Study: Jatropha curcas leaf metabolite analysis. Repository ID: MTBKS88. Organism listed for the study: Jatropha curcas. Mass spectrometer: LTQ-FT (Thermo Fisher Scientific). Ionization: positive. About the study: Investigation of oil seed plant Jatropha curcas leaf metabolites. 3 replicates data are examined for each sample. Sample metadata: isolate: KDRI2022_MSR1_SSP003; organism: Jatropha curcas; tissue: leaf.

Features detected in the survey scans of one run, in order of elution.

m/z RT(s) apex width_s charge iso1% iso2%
609.285 301 8.1e5 8 1 24 5
810.424 301 2.9e5 8 2 83 -
304.643 301 5.6e4 8 - - -
810.380 301 4.0e4 8 2 72 -
1101.708 301 2.7e4 11 1 68 -
821.414 301 2.4e4 11 2 100 -
816.986 307 3.6e4 17 1 26 47
814.989 307 3.1e4 17 1 42 -
235.181 311 4.3e4 7 - - -
1123.680 312 3.8e4 26 1 66 25
271.188 316 2.7e4 11 1 16 -
235.181 319 4.6e4 23 1 12 -
309.998 319 3.1e4 29 1 5 -
376.038 322 7.3e4 18 1 20 13
271.188 322 2.7e4 12 1 18 -
510.784 329 4.9e4 10 - - -
662.733 329 3.3e4 9 - - -
578.771 329 2.6e4 9 - - -
830.657 329 2.6e4 9 - - -
342.861 329 2.4e4 9 - - -
526.758 331 6.9e4 9 - - -
358.835 331 6.2e4 10 - - -
442.796 331 6.1e4 9 - - -
274.873 331 4.8e4 13 - - -
678.707 331 4.1e4 10 - - -
594.745 331 3.7e4 10 - - -
846.630 331 3.1e4 9 - - -
426.822 331 3.0e4 9 - - -
762.669 331 2.8e4 9 - - -
930.592 331 2.5e4 9 - - -
374.809 332 7.7e4 9 - - -
290.847 332 7.1e4 9 - - -
610.719 332 5.8e4 9 1 11 59
694.681 332 5.7e4 9 - - -
287.162 332 5.1e4 20 1 11 -
542.732 332 4.7e4 9 - - -
626.693 332 4.5e4 7 - - -
778.642 332 4.4e4 9 1 26 44
528.756 332 4.1e4 9 - - -
458.770 332 3.8e4 7 - - -
